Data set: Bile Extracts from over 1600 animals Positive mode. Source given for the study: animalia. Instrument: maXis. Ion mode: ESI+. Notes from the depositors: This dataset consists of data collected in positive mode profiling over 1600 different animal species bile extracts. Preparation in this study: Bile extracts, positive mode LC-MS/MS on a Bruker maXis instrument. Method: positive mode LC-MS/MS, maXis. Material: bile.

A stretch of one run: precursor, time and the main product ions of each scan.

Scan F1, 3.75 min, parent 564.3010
[114.0654,56], [114.0941,60], [126.0390,54], [135.0945,68], [150.0874,56], [160.0531,58], [183.0642,56], [201.1385,52], [216.1367,59], [217.0747,60], [221.0605,54], [234.1268,64], [237.1268,54], [245.1398,58], [245.1795,58], [259.1031,64], [267.1208,61], [268.0971,54], [341.2350,53], [345.0741,75], [364.2507,66], [365.1227,51], [373.0772,91], [393.1606,64], [394.2031,55], [402.1487,52], [448.9169,62], [449.1553,67], [451.0279,51], [451.1581,210], [451.2158,999], [452.2238,135], [477.2469,70], [518.3007,93], [561.2713,58], [564.2933,695]

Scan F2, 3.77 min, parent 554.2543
[116.0742,36], [158.0971,32], [166.0522,46], [169.9859,28], [190.0895,27], [195.1468,26], [199.1730,36], [216.0074,31], [216.0873,35], [225.1354,34], [228.0959,30], [229.1323,29], [269.1004,26], [315.0987,34], [349.1790,122], [352.9717,27], [355.1238,29], [397.1985,26], [406.2017,52], [407.0313,32], [407.0972,27], [407.1881,999], [408.1325,34], [408.1912,185], [409.1697,46], [409.1983,32], [500.1686,31], [503.1758,27], [510.2419,30], [518.2075,38], [522.2895,25], [536.0789,25], [536.1381,35], [536.2258,43], [536.2562,47], [554.2534,729]

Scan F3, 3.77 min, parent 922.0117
[170.1414,34], [175.0418,35], [181.0740,30], [244.0558,30], [259.1274,41], [277.1366,39], [355.0778,34], [375.1626,31], [537.2495,32], [560.2545,44], [561.0684,29], [561.2475,33], [622.0369,30], [677.9742,42], [731.2897,34], [790.0164,37], [793.2411,30], [803.8909,34], [922.0159,999]

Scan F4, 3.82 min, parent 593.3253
[95.0608,89], [120.0776,58], [132.0775,161], [133.0839,150], [144.0564,57], [166.0605,67], [192.1003,86], [204.0549,109], [204.1010,938], [205.1086,171], [235.1237,75], [237.1230,188], [243.0701,78], [250.0099,63], [250.0603,150], [250.1064,999], [251.1120,182], [252.1063,66], [264.1645,65], [266.1461,60], [294.1368,58], [326.1603,90], [336.1040,59], [336.1830,57], [338.1645,165], [373.1577,59], [501.2032,56], [530.2415,89], [530.2955,220], [531.2383,59], [531.3099,112], [551.1539,57], [554.2582,102], [558.2789,56], [560.1954,64], [576.2896,69]

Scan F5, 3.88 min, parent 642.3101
[126.0663,27], [159.0639,22], [169.0787,20], [204.1042,32], [213.1169,29], [216.1107,22], [223.1339,23], [250.1143,31], [251.1013,23], [285.1241,23], [312.2278,22], [326.2390,23], [338.1422,29], [348.0103,23], [348.0903,21], [399.2571,21], [406.0239,21], [437.2355,31], [438.2335,46], [450.1738,20], [495.2406,999], [496.1305,20], [496.2416,230], [497.2513,49], [598.3359,26], [603.0302,22], [640.3486,23], [642.3085,878]

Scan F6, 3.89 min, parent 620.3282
[125.9927,29], [204.9770,47], [269.9370,44], [270.9785,31], [287.9465,42], [289.9460,76], [290.9269,42], [291.9348,44], [309.9528,31], [311.9492,38], [329.9593,27], [331.9522,130], [333.9528,41], [351.9595,105], [352.9374,37], [353.9550,33], [371.9661,33], [373.9619,39], [391.9719,31], [393.9703,240], [394.9717,27], [395.9698,53], [413.9787,163], [415.9706,134], [416.9563,32], [455.9856,180], [457.9818,78], [475.9940,192], [477.9885,426], [478.9770,32], [494.0117,38], [540.0064,999], [541.0081,120], [558.0143,281], [559.0268,41], [602.0182,27]

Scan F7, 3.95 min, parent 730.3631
[120.0797,27], [148.0031,23], [164.0462,23], [183.1484,25], [199.1834,32], [219.0707,22], [250.1057,29], [317.1113,23], [319.0618,23], [332.9848,21], [383.2010,22], [497.2190,21], [525.2819,27], [555.2343,28], [557.1183,31], [560.2673,23], [572.2094,21], [583.2947,401], [584.2267,33], [584.3025,138], [585.3085,49], [622.0563,28], [665.3682,22], [692.3589,21], [730.3622,999]

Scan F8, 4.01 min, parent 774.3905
[135.0040,44], [167.0403,44], [178.0845,47], [204.0980,44], [213.1587,45], [229.1007,44], [250.1085,64], [255.0875,65], [282.0786,45], [283.1052,56], [301.1131,98], [302.1115,76], [320.1610,48], [352.0110,52], [352.1811,52], [369.2074,62], [439.1252,54], [448.2307,46], [566.0646,60], [579.1495,61], [627.2645,74], [627.3098,175], [702.7824,45], [736.1888,51], [744.2812,53], [774.3912,999]

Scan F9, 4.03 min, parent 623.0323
[125.9886,43], [204.9726,46], [269.9362,51], [287.9489,61], [289.9425,84], [290.9250,39], [291.9364,41], [309.9499,39], [311.9474,35], [329.9578,41], [331.9512,139], [333.9488,60], [349.9690,35], [351.9586,106], [352.9452,36], [353.9529,39], [373.9661,47], [391.9713,52], [393.9696,271], [395.9622,50], [413.9751,179], [415.9714,165], [416.9531,44], [455.9870,207], [457.9854,79], [475.9949,256], [477.9877,440], [478.9843,58], [496.0008,38], [540.0065,999], [541.0095,139], [558.0182,462], [559.0236,76], [602.0245,34], [623.0327,880]

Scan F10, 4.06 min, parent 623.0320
[125.9899,49], [247.9295,39], [269.9384,44], [287.9522,51], [289.9422,62], [290.9234,41], [291.9373,54], [292.9263,37], [329.9554,34], [331.9519,116], [333.9547,47], [351.9605,79], [352.9407,37], [353.9542,50], [373.9681,42], [393.9720,223], [395.9647,51], [413.9755,142], [415.9754,107], [455.9898,225], [457.9836,70], [475.9955,220], [477.9891,423], [478.9859,51], [539.8727,31], [540.0051,999], [541.0098,120], [558.0175,338], [559.0223,38], [623.0320,889]

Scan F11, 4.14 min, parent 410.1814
[203.0950,104], [223.1249,137], [237.1055,162], [238.1093,182], [239.1181,104], [248.1071,106], [251.1160,300], [252.1231,593], [264.0910,100], [265.1342,120], [276.1152,256], [282.1019,107], [291.1133,141], [292.1524,137], [293.1178,135], [293.1440,109], [296.1180,199], [297.1268,339], [298.1295,118], [308.1393,136], [309.0852,105], [311.0919,167], [311.1364,974], [312.1385,218], [320.1257,111], [322.1048,150], [322.1340,318], [335.1328,255], [336.1321,167], [337.1093,125], [338.1653,150], [350.1526,644], [351.1556,115], [367.1768,107], [395.1568,244], [410.1830,999]

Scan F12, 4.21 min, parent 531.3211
[116.0745,52], [126.0409,49], [127.0897,61], [137.0519,60], [145.0611,53], [145.0963,50], [159.1190,49], [160.0795,47], [208.0639,128], [213.1596,73], [224.0638,48], [230.2121,60], [241.0955,50], [249.0913,47], [265.0856,61], [300.1424,47], [324.0708,51], [333.1806,50], [335.2298,82], [336.2480,47], [381.1785,52], [406.2687,73], [406.3032,298], [407.2593,59], [407.3105,168], [460.2483,80], [478.2417,91], [479.2724,51], [531.3188,999]

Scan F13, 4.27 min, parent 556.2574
[148.0019,27], [413.2505,23], [500.2112,35], [518.1830,28], [518.2229,56], [536.2338,137], [537.2353,46], [554.0862,29], [554.2448,999], [556.2497,130]

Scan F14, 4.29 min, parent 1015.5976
[319.2344,43], [320.2493,31], [337.2522,200], [338.2580,45], [462.2677,999], [463.2699,285], [464.2714,123], [480.2794,467], [481.2740,101], [482.2737,28], [498.2871,186], [499.2943,63], [500.3004,20], [516.2975,60], [538.2741,31]

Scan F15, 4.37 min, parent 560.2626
[126.0218,32], [130.0846,25], [147.1134,26], [149.1252,30], [161.1014,28], [161.1385,26], [163.1136,24], [163.1515,31], [169.9837,73], [187.1461,28], [189.1275,32], [189.1608,54], [201.1241,26], [201.1682,33], [202.1637,25], [205.1272,29], [208.0563,41], [215.1788,35], [217.1600,25], [288.1222,30], [305.1198,28], [309.2651,48], [319.2306,26], [321.2579,80], [339.2627,43], [362.2056,25], [374.2287,27], [464.2302,32], [464.2793,57], [506.2394,31], [522.2139,28], [524.2638,30], [534.1992,25], [539.2710,25], [558.2466,112], [560.2605,999]

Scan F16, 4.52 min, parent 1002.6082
[339.2661,24], [464.2812,999], [465.2844,327], [466.2831,96], [482.2914,149], [483.2949,47], [500.3020,31]

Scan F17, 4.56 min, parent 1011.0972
[464.2814,961], [465.2852,292], [466.2813,97], [482.2917,441], [483.2971,123], [484.2909,45], [486.2640,28], [500.3045,181], [501.3095,49], [502.3025,22], [504.2718,94], [505.2758,29], [522.2855,999], [523.2889,314], [524.2869,99], [525.2910,20], [999.4947,20], [999.6065,90], [1000.6072,67], [1001.6179,23]

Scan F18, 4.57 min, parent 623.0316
[269.9372,42], [287.9450,46], [289.9411,71], [290.9256,47], [291.9387,46], [329.9548,40], [331.9526,129], [333.9479,38], [351.9590,80], [352.9460,35], [353.9555,60], [373.9621,42], [393.9701,260], [395.9650,42], [413.9771,130], [415.9732,141], [455.9855,182], [457.9850,67], [475.9941,239], [477.9895,421], [478.9871,49], [540.0057,999], [541.0108,126], [558.0155,337], [559.0234,40], [623.0319,945]

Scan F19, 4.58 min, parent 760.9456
[147.9997,27], [208.0625,22], [339.2651,36], [464.2806,999], [465.2852,292], [466.2802,99], [467.2838,24], [482.2934,141], [483.2970,50], [486.2638,236], [487.2698,74], [500.3074,33], [504.2738,293], [505.2767,93], [506.2824,21], [522.2851,648], [523.2874,205], [524.2888,50]

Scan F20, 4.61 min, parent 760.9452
[148.0032,37], [208.0641,21], [339.2638,33], [464.2810,999], [465.2860,337], [466.2771,94], [467.2881,23], [482.2896,109], [483.2918,34], [486.2645,249], [487.2694,78], [488.2628,30], [500.3057,20], [504.2753,301], [505.2755,90], [506.2785,23], [522.2852,589], [523.2885,204], [524.2804,53]

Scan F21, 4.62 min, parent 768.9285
[175.1472,26], [201.1619,28], [208.0639,23], [339.2722,84], [464.2803,999], [465.2844,329], [466.2895,92], [482.2936,95], [483.2987,27], [486.2647,76], [487.2712,29], [502.2309,99], [503.2231,31], [504.2732,97], [505.2711,32], [522.2818,219], [523.2880,66], [544.2707,22]

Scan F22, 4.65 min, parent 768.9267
[126.0221,37], [201.1661,36], [208.0638,29], [339.2719,68], [464.2816,999], [465.2847,328], [466.2864,87], [482.2882,83], [483.2951,31], [486.2648,97], [487.2679,22], [502.2300,72], [504.2744,119], [505.2778,28], [522.2054,28], [522.2850,326], [523.2878,57], [544.2709,23]

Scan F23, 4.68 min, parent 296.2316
[105.0715,80], [109.0684,45], [109.1002,113], [110.1057,41], [112.1130,48], [119.0853,55], [123.0898,57], [149.0813,41], [154.1650,54], [159.1100,51], [163.1576,61], [183.1736,98], [184.1714,62], [193.1447,46], [193.1714,292], [194.1603,56], [197.9514,85], [211.1851,51], [215.9574,81], [236.2136,54], [237.0812,51], [238.1951,146], [253.1907,44], [259.1930,56], [264.2073,999], [265.2068,121], [266.2058,68]

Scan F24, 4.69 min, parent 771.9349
[126.0189,28], [148.0040,29], [201.1642,43], [208.0616,58], [321.2582,28], [339.2700,73], [464.2802,999], [465.2855,362], [466.2843,119], [467.2772,23], [482.2884,84], [483.2931,30], [486.2659,157], [487.2696,60], [500.3045,21], [502.2167,63], [504.2741,201], [505.2831,92], [522.2847,571], [523.2941,148], [524.2853,66], [544.2701,34]

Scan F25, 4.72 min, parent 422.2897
[95.0793,51], [109.0989,39], [110.1024,37], [114.1031,41], [118.0623,56], [124.0374,999], [125.0404,62], [125.9720,40], [129.1024,77], [132.0885,37], [133.0767,42], [151.1127,37], [173.1293,77], [207.1476,40], [208.0960,45], [221.1659,56], [227.1107,40], [230.1634,38], [253.1064,41], [289.0591,37], [321.1357,73], [420.2507,40], [422.2881,220]

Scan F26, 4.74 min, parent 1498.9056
[331.2017,21], [353.2206,23], [464.1724,39], [464.2821,549], [465.2169,27], [465.2858,117], [466.2820,51], [467.2959,27], [480.2441,26], [482.1617,24], [482.2039,45], [482.2899,487], [483.2904,162], [484.2899,77], [500.1576,25], [500.2330,68], [500.3028,797], [501.2270,23], [501.3034,215], [502.2147,21], [502.2819,37], [502.3147,29], [522.2521,44], [981.6064,40], [982.5912,40], [999.3583,33], [999.6050,999], [1000.4048,39], [1000.6089,522], [1001.5334,83], [1001.6055,246], [1002.4585,22], [1002.5056,22], [1002.6208,55], [1003.5497,22], [1291.0564,25]

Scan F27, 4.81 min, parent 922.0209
[175.0971,45], [245.0808,45], [300.1111,46], [315.1956,43], [409.2359,41], [421.2413,41], [464.3054,56], [504.2827,47], [516.2745,48], [520.1555,47], [538.2593,61], [544.2652,197], [545.2863,49], [608.2137,43], [661.2027,45], [922.0137,999]

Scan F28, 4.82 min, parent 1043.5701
[464.2430,51], [464.2858,154], [465.2893,47], [466.2829,31], [468.2437,25], [482.1991,28], [482.2882,153], [483.2744,37], [486.2675,34], [500.2126,25], [500.3092,72], [501.3204,35], [504.2711,69], [505.1532,25], [522.2856,298], [523.2847,186], [524.2906,40], [526.2431,33], [539.2592,30], [544.2708,999], [545.2709,227], [545.3721,26], [546.2687,118], [566.2528,37], [802.8526,25], [967.4951,36], [1022.4785,28], [1023.5685,26], [1024.5267,31], [1039.4766,38], [1039.5504,40], [1040.4679,42], [1040.5457,33], [1041.5006,38], [1041.5735,47], [1043.5734,152]

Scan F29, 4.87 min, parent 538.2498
[108.0835,34], [147.9575,34], [148.0045,32], [150.0814,36], [184.0737,75], [189.1599,61], [201.1716,40], [213.1281,33], [245.0806,129], [246.0660,33], [271.2027,35], [296.1016,50], [308.2013,36], [399.3172,43], [401.3285,33], [461.2922,33], [501.2018,43], [502.2449,92], [503.2458,32], [504.2545,34], [520.1577,35], [520.2434,215], [538.2493,999]

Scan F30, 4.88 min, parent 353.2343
[95.0839,90], [106.9975,65], [133.0606,81], [149.0231,422], [167.9871,133], [175.1121,74], [177.0530,75], [185.9682,51], [186.0062,291], [189.0214,98], [191.0190,89], [194.0924,55], [195.0111,999], [196.0094,99], [200.0170,58], [204.0145,185], [209.0247,118], [213.0455,53], [213.1449,63], [215.0175,58], [218.0155,60], [223.0405,83], [225.0428,112], [232.9590,51], [233.0026,65], [237.0485,56], [240.9832,102], [241.0059,106], [241.9993,61], [243.0471,112], [244.0672,59], [251.0175,108], [259.0077,98], [269.0293,242], [297.0521,92], [311.2464,83]

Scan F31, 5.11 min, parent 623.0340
[204.9710,43], [247.9355,35], [269.9364,53], [287.9492,58], [289.9452,52], [290.9304,36], [291.9346,37], [329.9618,44], [331.9462,76], [333.9518,38], [351.9616,75], [352.9442,37], [353.9583,47], [373.9594,39], [393.9699,217], [395.9592,39], [411.9772,35], [413.9726,138], [415.9711,141], [455.9282,41], [455.9904,201], [457.9835,48], [475.9944,190], [477.9911,373], [478.9857,78], [494.0017,37], [539.8755,41], [540.0053,950], [541.0010,122], [558.0154,324], [602.0305,39], [623.0312,999]

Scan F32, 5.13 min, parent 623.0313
[247.9333,35], [267.9435,35], [269.9370,41], [274.9316,37], [287.9430,53], [289.9404,65], [290.9290,54], [291.9397,55], [309.9482,50], [311.9408,34], [329.9556,41], [331.9512,138], [333.9483,44], [349.9691,37], [351.9590,94], [353.9527,54], [373.9636,51], [393.9704,275], [395.9676,44], [411.9845,39], [413.9744,158], [415.9684,156], [416.9573,48], [455.9878,167], [457.9848,88], [475.9941,280], [476.9958,36], [477.9888,387], [478.9828,61], [539.9015,58], [540.0058,999], [541.0064,133], [558.0176,350], [559.0198,66], [602.0264,37], [623.0327,866]

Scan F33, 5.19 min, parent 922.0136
[104.0012,83], [154.0150,54], [219.1097,53], [274.0906,56], [480.2726,54], [516.2137,57], [540.7491,54], [544.2311,81], [544.2775,119], [564.6500,64], [656.3383,62], [708.1193,55], [922.0217,999]

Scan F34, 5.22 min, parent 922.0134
[136.0012,54], [160.9467,47], [184.0715,70], [418.2042,63], [538.2281,58], [544.2380,60], [544.2840,158], [556.2507,63], [566.2336,49], [718.1512,47], [789.9981,62], [922.0195,999]

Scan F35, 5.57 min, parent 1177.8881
[339.2661,30], [357.2765,999], [358.2798,261], [359.2831,33], [375.2869,142], [376.2903,39], [785.5913,34]

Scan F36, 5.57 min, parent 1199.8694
[357.2771,61], [415.2794,999], [416.2827,274], [417.2872,41], [433.2904,260], [434.2951,68], [807.5730,56], [808.5790,31]

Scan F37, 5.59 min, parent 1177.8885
[339.2668,33], [357.2764,999], [358.2798,270], [359.2834,33], [375.2865,136], [376.2915,35], [785.5886,20]

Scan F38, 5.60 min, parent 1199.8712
[357.2765,60], [415.2802,999], [416.2828,259], [417.2852,36], [433.2910,242], [434.2953,62], [807.5758,47], [808.5784,26]

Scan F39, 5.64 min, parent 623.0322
[168.0052,34], [204.9710,55], [269.9332,54], [274.9342,40], [287.9505,47], [289.9427,109], [290.9176,43], [291.9380,68], [331.9538,132], [333.9487,52], [349.9615,49], [351.9601,86], [353.9536,62], [373.9601,33], [393.9673,257], [395.9685,48], [413.9780,149], [415.9766,146], [455.9861,210], [457.9749,58], [475.9923,291], [477.9849,365], [478.9536,40], [478.9982,49], [539.8849,36], [540.0054,999], [541.0115,124], [557.9407,40], [558.0156,297], [559.0137,36], [623.0324,846]

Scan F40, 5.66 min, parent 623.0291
[125.9904,54], [204.9749,32], [269.9333,44], [287.9457,48], [289.9430,89], [290.9323,40], [329.9578,55], [331.9529,132], [333.9456,32], [349.9643,41], [351.9565,83], [352.9434,42], [353.9519,38], [373.9530,35], [391.9731,38], [393.9671,250], [394.9676,37], [395.9638,52], [413.9737,116], [415.9730,102], [455.9275,31], [455.9862,191], [457.9851,54], [475.9907,171], [477.9896,358], [478.9894,44], [540.0035,999], [541.0065,138], [558.0138,298], [559.0123,41], [623.0296,905]
